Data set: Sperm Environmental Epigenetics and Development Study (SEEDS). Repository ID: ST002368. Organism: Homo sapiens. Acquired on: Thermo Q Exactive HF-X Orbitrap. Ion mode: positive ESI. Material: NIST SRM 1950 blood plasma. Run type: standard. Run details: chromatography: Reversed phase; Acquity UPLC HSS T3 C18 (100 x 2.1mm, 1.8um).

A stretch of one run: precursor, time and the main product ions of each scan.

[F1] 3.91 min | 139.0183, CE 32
55.9373	263
55.9442	299
62.0854	305
74.0965	824
80.0517	257
83.0497	844
88.9529	783
93.0703	658
95.0856	999
121.0281	434
121.1019	890
125.0399	306

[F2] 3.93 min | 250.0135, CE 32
72.9364	440
135.9453	504
187.9757	674
217.9885	992
232.0763	569
235.9502	478
235.9977	999

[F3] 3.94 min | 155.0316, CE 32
90.9034	451
90.9484	42
93.9358	114
94.9440	53
95.0086	97
99.0033	95
106.9438	260
108.9594	300
113.0191	999
122.9292	316
123.0031	143
124.9548	44
140.9399	299
141.0136	537

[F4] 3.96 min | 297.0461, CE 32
73.0468	235
91.0572	91
225.0444	154
248.9889	64
265.0190	311
266.9976	386
281.0511	939
281.1222	39
283.0300	999
285.0452	58
297.0453	538

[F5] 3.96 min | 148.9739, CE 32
78.9971	180
84.9599	999
85.9068	91
93.0130	221
105.9352	216
106.9918	488
111.0238	489
112.8608	90
121.0090	181
121.0288	430
125.0030	241
139.0196	105

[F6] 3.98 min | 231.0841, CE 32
84.9597	211
136.9052	260
164.8998	110
170.9147	113
174.9013	107
183.9113	361
184.9696	94
188.9244	96
192.9090	119
198.9870	124
199.9433	94
201.9224	105
217.9548	126
231.0829	999

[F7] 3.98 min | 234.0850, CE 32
70.9160	114
83.0216	166
84.9596	137
145.0493	552
174.0527	999
211.0410	141

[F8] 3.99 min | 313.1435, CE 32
91.0540	199
149.0228	100
265.0204	51
266.9997	52
281.0517	232
283.0296	141
297.0506	47
299.0617	999
300.0611	37

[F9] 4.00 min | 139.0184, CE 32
69.0699	441
74.0967	768
83.0492	999
88.9523	660
93.0696	816
95.0858	959
96.0794	286
97.0645	439
111.0234	440
121.0277	461
121.1011	477
125.0382	446

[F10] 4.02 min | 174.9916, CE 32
82.9418	62
84.9596	158
98.9601	149
100.9911	129
118.9625	62
128.9851	86
132.9785	107
143.0006	52
146.9955	136
158.9949	55
161.0105	999
161.9799	44
165.0065	116
174.9902	65

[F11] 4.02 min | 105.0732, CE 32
55.9348	36
56.9425	124
72.9372	999
73.0470	119
74.9529	32
86.9534	111
86.9933	32
90.9479	327
91.0576	74
102.9475	104
105.0700	91

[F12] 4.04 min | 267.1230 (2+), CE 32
215.3948	721
248.9028	999
253.8804	938
268.9799	726

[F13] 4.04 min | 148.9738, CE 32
78.9964	89
84.9597	999
93.0121	163
105.9352	113
106.9915	404
111.0232	495
121.0080	211
121.0281	519
125.0018	160
139.0197	145
145.8656	96

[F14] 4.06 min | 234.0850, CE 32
87.0440	329
145.0502	999
185.9111	333

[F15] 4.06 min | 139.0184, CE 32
69.0703	640
74.0969	684
83.0494	873
84.9589	386
88.9535	453
93.0706	724
95.0854	999
111.0242	382
113.9470	377
121.1019	719

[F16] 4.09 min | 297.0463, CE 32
73.0469	226
91.0574	100
225.0440	136
248.9912	56
265.0201	383
266.9968	378
281.0512	856
283.0305	999
285.0428	57
297.0446	515

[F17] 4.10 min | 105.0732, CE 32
55.9350	51
56.9426	117
61.0846	32
72.9372	999
73.0467	134
74.9531	46
86.9532	117
88.9326	39
90.9477	294
91.0575	69
102.9472	119
105.0699	84

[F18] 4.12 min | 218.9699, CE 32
84.9602	71
139.0133	863
156.9917	78
173.0480	64
175.0012	89
187.0006	226
188.9712	146
190.9971	134
191.0600	93
201.0469	71
205.0120	712
205.0542	57
206.9795	294
218.9711	999

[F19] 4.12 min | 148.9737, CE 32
52.0776	75
78.9966	104
84.9597	999
93.0133	246
105.9349	157
106.9926	459
111.0229	465
121.0090	163
121.0288	461
125.0030	101
139.0179	89

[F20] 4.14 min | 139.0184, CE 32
59.9732	305
69.0705	391
74.0970	589
81.0704	358
83.0490	780
88.9530	443
93.0699	729
95.0498	312
95.0858	999
97.0645	341
121.1008	576
125.0396	427
128.0331	274

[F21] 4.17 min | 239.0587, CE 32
73.0467	67
84.9594	63
89.0598	57
176.9489	68
194.9625	97
206.9572	70
208.9769	64
209.0656	134
211.0263	148
224.9257	97
224.9676	147
225.0485	999
227.0236	280
227.0667	58

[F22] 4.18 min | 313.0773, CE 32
91.0544	175
149.0246	93
265.0183	76
281.0527	211
283.0299	149
297.0482	57
299.0616	999
299.1399	45

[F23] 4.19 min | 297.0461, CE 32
73.0469	231
91.0570	89
225.0433	126
248.9889	81
265.0205	316
266.9968	370
281.0505	857
283.0302	999
285.0450	60
297.0445	519

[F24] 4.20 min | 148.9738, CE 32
84.9601	999
93.0121	202
106.9917	547
111.0233	353
121.0087	133
121.0286	407
125.0028	214

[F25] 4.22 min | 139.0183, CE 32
69.0702	264
74.0965	646
83.0490	880
88.9532	568
93.0704	603
95.0853	999
97.0641	253
111.0240	305
121.1019	593
125.0406	399

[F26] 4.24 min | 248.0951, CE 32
79.0539	79
83.0494	83
84.9596	59
99.0443	102
106.0649	275
107.0491	551
125.0593	65
135.0445	365
153.0557	197
159.0655	204
171.0653	499
185.9085	54
231.0685	999
234.9525	112

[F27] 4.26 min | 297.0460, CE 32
73.0469	227
91.0579	101
207.0329	32
225.0429	148
248.9886	78
265.0203	377
266.9967	356
281.0515	910
281.1214	42
283.0306	999
285.0436	71
297.0438	620

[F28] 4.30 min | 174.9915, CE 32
56.9650	46
82.9423	53
84.9597	134
98.9598	122
100.9914	95
114.9683	37
118.9640	74
128.9847	53
132.9791	89
146.9957	96
158.9943	43
161.0104	999
165.0072	78
174.9898	44

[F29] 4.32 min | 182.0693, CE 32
55.9347	190
71.9294	194
72.9372	201
89.9400	239
90.9480	151
102.9477	216
104.9631	107
105.9349	999
117.9343	239
123.9457	121
131.9502	119
139.0695	138
149.9611	876
167.9715	118

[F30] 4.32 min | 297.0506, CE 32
73.0468	213
84.9592	68
91.0573	87
225.0429	125
237.0292	79
248.9895	58
255.0405	205
265.0210	388
266.9966	280
273.0520	44
281.0514	732
283.0311	999
285.0453	57

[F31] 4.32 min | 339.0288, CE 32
59.0348	165
62.9638	170
158.9655	999
210.9963	192
252.0494	256

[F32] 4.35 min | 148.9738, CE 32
84.9601	999
93.0126	161
105.0900	83
106.9921	456
111.0241	261
121.0092	157
121.0290	324
125.0030	101

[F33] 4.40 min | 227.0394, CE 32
84.9596	65
90.9765	217
112.9714	63
126.9880	93
130.9817	183
144.9977	897
163.0354	84
171.0152	59
181.0432	58
183.9129	156
192.9816	69
199.0446	999
210.9884	149
212.9565	59

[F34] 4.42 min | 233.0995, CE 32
55.9347	204
84.9594	53
115.0074	79
133.0173	95
133.0523	166
184.9120	73
186.9953	51
187.0292	69
205.0436	160
218.9484	95
219.0260	124
220.9975	57
223.0511	75
233.0999	999

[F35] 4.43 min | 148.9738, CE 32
78.9963	100
84.9597	999
93.0128	157
100.9342	90
106.9920	399
111.0229	389
121.0084	172
121.0281	438

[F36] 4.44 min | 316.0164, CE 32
160.0073	132
162.0235	206
178.0179	179
180.0352	172
188.0026	153
206.0128	390
224.0217	367
236.0244	162
254.0647	99
269.9774	255
287.9854	999
302.0607	172
305.9954	164

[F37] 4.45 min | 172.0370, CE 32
79.9489	67
80.9449	41
115.9704	71
116.9661	52
129.9858	99
130.9822	61
140.0064	42
144.0006	58
156.0020	55
156.9974	31
158.0173	999
159.0134	459

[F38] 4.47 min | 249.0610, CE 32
84.9595	13
117.9870	20
174.9004	13
192.9116	10
234.9493	24
249.0610	999

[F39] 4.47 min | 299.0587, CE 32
67.0828	114
71.0761	95
130.0655	999
140.9240	113
266.0208	252
268.0043	186
282.0524	929
284.0349	657
286.0295	200

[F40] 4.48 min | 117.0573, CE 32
71.9519	48
72.0810	46
84.9598	999
91.0544	45
100.1122	75
117.0562	270

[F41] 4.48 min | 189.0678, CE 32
118.0644	58
119.0686	168
144.0783	45
145.0842	207
146.0601	233
147.0634	999
171.0634	85

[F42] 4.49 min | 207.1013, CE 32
144.0810	51
146.0599	112
146.0872	43
147.0634	128
148.0660	309
159.0925	31
161.0989	32
189.0750	48
190.0763	999

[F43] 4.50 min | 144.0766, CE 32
60.8883	117
84.9591	303
103.0537	202
117.0703	999

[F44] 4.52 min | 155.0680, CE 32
90.9034	384
90.9484	31
93.9358	91
94.9440	35
95.0084	90
99.0035	77
106.9437	177
108.9593	189
113.0190	999
122.9293	296
123.0033	130
127.0355	38
140.9400	289
141.0135	577

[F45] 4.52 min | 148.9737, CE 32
84.9598	999
93.0133	218
106.9924	479
111.0239	393
121.0093	164
121.0291	370

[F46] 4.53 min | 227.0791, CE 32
84.9600	252
90.9769	767
144.9978	165
158.9616	139
182.0565	138
183.9123	999
185.9275	280
192.9799	361
201.9223	246
210.0512	240
210.9911	501
212.9606	103
213.9223	202

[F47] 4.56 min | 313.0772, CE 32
91.0545	191
149.0233	115
265.0215	54
281.0526	221
283.0276	120
297.0497	47
299.0618	999

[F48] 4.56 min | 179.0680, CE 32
72.9372	216
84.9598	999
90.9478	198
102.9696	123
104.9636	256
115.0066	118
118.9429	262
132.9586	344
132.9796	144
133.0172	272
136.9536	125
150.9673	145
161.0119	719
179.0667	330

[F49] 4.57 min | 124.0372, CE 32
59.9301	44
78.9967	33
82.0731	36
88.9527	42
92.9003	152
92.9488	39
93.0120	116
93.0237	25
96.0430	193
97.0071	45
111.0234	489
112.0383	105
124.0389	999

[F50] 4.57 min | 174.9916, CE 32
56.9649	44
82.9421	74
84.9598	132
98.9596	125
100.9534	34
100.9916	90
118.9642	73
128.9850	54
132.9787	95
143.0003	43
146.9962	98
158.9905	52
161.0105	999
165.0075	82

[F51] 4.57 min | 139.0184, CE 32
74.0969	771
83.0493	821
88.9523	848
93.0698	858
95.0852	974
111.0227	704
121.1019	999

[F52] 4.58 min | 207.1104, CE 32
207.0189	7
207.1105	999
207.1817	7
207.2021	8

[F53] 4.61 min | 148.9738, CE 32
84.9598	999
93.0130	258
106.9924	416
111.0232	337
121.0097	145
121.0288	344

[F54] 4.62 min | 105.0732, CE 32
55.9350	33
56.9426	114
72.9372	999
73.0469	140
86.9537	93
88.9325	40
90.9478	354
91.0574	118
102.9477	100
105.0702	86

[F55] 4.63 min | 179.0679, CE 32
72.9372	188
84.9599	999
90.9481	219
104.9637	240
115.0067	148
118.9429	326
132.9603	373
132.9807	195
133.0172	396
136.9538	154
150.9681	196
151.0303	134
161.0123	960
179.0694	452

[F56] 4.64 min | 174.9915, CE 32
56.9652	38
82.9419	52
84.9598	112
98.9597	127
100.9913	78
118.9635	76
128.9848	58
132.9787	91
146.9949	96
158.9958	55
160.9615	31
161.0104	999
165.0065	73
174.9895	31

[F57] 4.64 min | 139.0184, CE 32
61.0466	373
74.0960	840
83.0490	999
88.9530	595
93.0695	767
95.0854	938
97.0660	460
125.0411	421

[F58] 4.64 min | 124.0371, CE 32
78.9965	29
82.0732	39
91.9025	26
92.9001	121
92.9496	34
93.0131	134
96.0425	171
97.0081	51
97.0275	30
109.9677	29
111.0234	531
112.0387	80
113.9731	29
124.0387	999

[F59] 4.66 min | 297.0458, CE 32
73.0468	218
91.0572	83
225.0435	134
248.9890	78
265.0198	364
266.9954	366
281.0507	844
281.1212	32
282.9579	41
283.0304	999
285.0515	88
297.0446	606

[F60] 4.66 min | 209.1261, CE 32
84.9594	42
90.9471	16
114.9834	22
130.9799	18
132.9948	28
148.9894	14
158.9724	23
166.9071	16
176.9844	122
183.9104	20
209.1250	999
